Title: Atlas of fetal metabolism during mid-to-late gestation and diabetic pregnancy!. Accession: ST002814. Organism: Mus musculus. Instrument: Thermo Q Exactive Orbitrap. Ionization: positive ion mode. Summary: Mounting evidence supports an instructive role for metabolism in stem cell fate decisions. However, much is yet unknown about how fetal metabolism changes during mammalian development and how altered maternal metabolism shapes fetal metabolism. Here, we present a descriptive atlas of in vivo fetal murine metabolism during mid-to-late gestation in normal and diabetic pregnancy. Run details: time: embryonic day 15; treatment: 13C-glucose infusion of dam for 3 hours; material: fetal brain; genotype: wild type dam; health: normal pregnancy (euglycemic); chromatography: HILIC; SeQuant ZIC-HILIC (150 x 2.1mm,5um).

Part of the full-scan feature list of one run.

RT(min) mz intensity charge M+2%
1.71 184.1691 3.5e5 - -
1.71 426.3565 3.0e5 - -
1.71 544.3380 2.9e5 - -
1.71 308.2210 2.9e5 - -
1.71 282.3170 2.9e5 - -
1.71 744.5521 2.8e5 - -
1.71 302.2444 2.6e5 - -
1.71 767.5412 2.5e5 - -
1.71 401.1578 2.4e5 - -
1.76 288.2885 6.4e6 1 -
1.76 163.1324 4.7e6 1 -
1.76 282.2278 1.8e6 - -
1.76 524.3694 1.7e6 1 -
1.76 282.2648 1.6e6 - -
1.76 180.1589 1.4e6 - -
1.76 282.1567 9.3e5 - -
1.76 400.3409 7.8e5 1 -
1.76 276.2316 7.1e5 - -
1.76 280.3891 5.7e5 - -
1.76 280.2139 5.0e5 - -
1.76 703.5727 4.8e5 - -
1.76 307.2368 3.5e5 - -
1.76 520.3383 3.5e5 - -
1.76 469.1738 3.2e5 - -
1.76 403.1737 2.9e5 - -
1.76 454.2912 2.8e5 - -
1.76 300.2886 2.8e5 - -
1.76 301.3202 2.7e5 - -
1.76 200.1640 2.5e5 - -
1.80 258.2783 7.2e6 1 -
1.80 496.3381 5.4e6 1 6
1.80 186.1484 9.2e5 - -
1.80 227.1635 5.0e5 - -
1.80 330.2625 5.0e5 - -
1.80 282.3406 4.1e5 - -
1.80 372.3095 3.9e5 - -
1.80 468.3069 3.3e5 - -
1.80 109.1012 3.1e5 - -
1.85 230.2472 1.6e7 1 -
1.85 241.1903 7.8e6 1 -
1.85 172.1327 3.1e6 1 -
1.85 282.2226 1.2e6 - -
1.85 522.3540 9.2e5 1 -
1.85 212.1639 6.8e5 - -
1.85 264.2082 5.5e5 - -
1.85 344.2265 4.6e5 - -
1.85 494.3225 4.3e5 - -
1.85 224.1638 3.6e5 - -
1.85 388.2526 2.9e5 - -
1.85 193.1429 2.9e5 - -
1.85 282.2389 2.7e5 - -
1.90 135.1013 3.1e6 1 -
1.90 229.1904 2.9e6 1 -
1.90 300.2003 9.1e5 - -
1.90 190.1433 8.6e5 - -
1.90 170.1535 8.5e5 - -
1.90 152.1277 7.3e5 - -
1.90 188.1641 4.4e5 - -
1.90 182.1382 3.3e5 - -
1.90 165.1117 3.2e5 - -
1.90 342.3102 3.1e5 - -
1.95 215.1748 1.1e6 - -
1.95 192.0895 1.0e6 - -
1.95 302.1951 9.8e5 - -
1.95 192.2312 8.8e5 - -
1.95 256.1745 7.4e5 - -
1.95 285.2882 4.4e5 - -
1.95 158.1171 3.5e5 - -
1.95 221.1692 2.7e5 - -
1.95 239.1745 2.4e5 - -
2.00 192.1589 1.5e8 1 -
2.00 201.1591 9.7e7 1 -
2.00 184.1328 7.2e6 1 -
2.00 256.1300 5.5e6 1 -
2.00 174.1484 2.2e6 - -
2.00 160.1328 1.8e6 - -
2.00 275.1416 1.4e6 - -
2.00 156.1379 1.4e6 - -
2.00 247.1657 1.2e6 - -
2.00 223.1409 8.9e5 - -
2.00 202.1433 7.1e5 - -
2.00 202.1564 6.1e5 - -
2.00 138.1274 6.1e5 - -
2.00 167.1062 5.2e5 - -
2.00 88.0753 5.0e5 - -
2.00 185.1167 4.5e5 - -
2.00 142.1222 4.4e5 - -
2.00 242.1742 4.0e5 - -
2.00 200.1448 3.5e5 - -
2.00 139.1113 3.1e5 - -
2.00 121.1010 2.7e5 - -
2.00 216.1590 2.6e5 - -
2.05 192.1310 5.4e5 - -
2.05 114.0913 3.6e5 - -
2.09 385.3410 3.8e5 - -
2.09 313.3201 3.4e5 - -
2.15 146.1172 2.5e5 - -
2.20 198.0521 3.6e6 1 -
2.20 181.0255 2.1e6 - -
2.20 188.1277 5.7e5 1 -
2.20 170.1171 4.7e5 1 -
2.20 222.0519 4.5e5 - -
2.20 190.1068 3.3e5 - -
2.25 118.0862 9.3e5 - -
2.25 173.1281 2.8e5 - -
2.25 192.0684 2.4e5 - -
2.31 298.0957 2.7e6 1 4
2.47 246.1692 4.3e5 - -
2.52 144.9818 5.2e5 1 48
2.58 123.0552 1.0e7 1 -
2.58 202.1796 3.5e5 1 -
2.68 153.0655 1.2e6 1 -
2.95 232.1537 2.0e6 1 -
2.95 168.0651 2.9e5 1 -
3.01 234.1603 6.8e5 1 12
3.33 234.0763 7.4e5 1 5
3.33 323.1800 2.8e5 1 -
3.38 242.0991 1.7e6 1 1
3.38 134.0267 5.3e5 1 -
3.38 220.1131 3.0e5 1 -
3.38 202.1068 2.7e5 1 -
3.43 268.1030 9.3e5 1 3
3.49 220.1172 1.7e7 1 -
3.54 258.1075 3.0e5 1 -
3.75 136.0614 1.7e6 1 -
3.75 132.0652 1.1e6 1 7
3.86 218.1380 7.7e5 - -
3.86 114.0550 3.2e5 1 9
3.86 219.1413 2.7e5 - -
3.91 114.0662 5.1e6 1 1
3.91 166.0727 4.2e5 - -
3.96 158.1171 1.5e6 1 -
3.96 166.0618 3.9e5 1 12
3.96 166.1432 3.7e5 1 -
3.96 166.1079 3.2e5 1 -
4.01 166.0857 4.6e7 1 -
4.01 120.0806 5.2e6 1 -
4.01 171.1122 1.7e6 - -
4.01 377.1725 6.6e5 1 4
4.01 226.0814 5.0e5 1 -
4.01 331.1638 3.6e5 1 -
4.06 166.0298 3.6e5 1 -
4.06 166.0638 2.8e5 1 -
4.12 298.1134 3.3e5 - -
4.12 241.1537 3.0e5 1 -
4.23 137.0804 1.3e6 1 -
4.23 154.1069 4.4e5 1 -
4.28 302.1235 1.2e6 1 -
4.28 88.0760 9.8e5 1 -
4.33 118.0862 7.9e5 - -
4.33 240.1082 5.7e5 - -
4.33 228.0970 3.6e5 1 -
4.33 262.1639 2.7e5 1 -
4.39 137.0454 1.2e7 1 -
4.39 144.1015 3.3e6 - -
4.39 343.1883 4.3e5 1 -
4.39 132.1176 3.1e5 1 -
4.44 132.1016 3.7e7 1 -
4.44 268.1393 3.7e6 1 2
4.44 219.0967 3.5e5 - -
4.50 162.0756 2.1e6 - -
4.50 209.0913 1.4e6 1 -
4.50 164.0823 5.3e5 - -
4.50 132.0970 2.7e5 - -
4.55 163.0789 4.9e5 - -
4.55 145.1048 2.5e5 - -
4.60 159.0272 7.1e5 1 -
4.60 204.1987 3.6e5 1 28
4.60 132.1412 3.5e5 1 -
4.60 204.1145 2.9e5 1 24
4.60 204.0897 2.6e5 1 27
4.60 132.1068 2.5e5 - -
4.65 204.1223 4.9e7 1 28
4.65 121.0718 4.0e6 1 -
4.70 86.0968 1.2e6 1 -
4.70 204.0458 3.7e5 1 24
4.75 204.1324 3.1e5 - -
4.75 204.2009 2.9e5 - -
4.75 204.1531 2.9e5 1 -
4.75 217.0675 2.8e5 - -
4.75 132.0851 2.7e5 - -
4.75 132.1424 2.6e5 - -
4.81 133.0314 1.6e6 1 5
4.81 286.0957 7.8e5 1 4
4.81 118.0532 3.9e5 1 -
4.86 189.0864 5.0e5 1 10
4.86 118.0814 4.7e5 - -
4.86 150.0100 2.4e5 - -
4.91 118.0862 7.1e7 1 -
4.91 150.0579 2.7e7 1 5
4.91 248.1483 2.6e6 1 18
4.91 361.1446 3.4e5 1 -
4.91 104.0530 3.3e5 - -
4.91 119.0832 2.9e5 - -
4.96 118.0995 7.2e5 1 -
4.96 227.0782 4.2e5 1 -
5.01 118.0729 7.4e5 1 -
5.01 118.1205 6.2e5 1 -
5.01 409.1854 4.6e5 1 -
5.01 269.0870 4.5e5 1 -
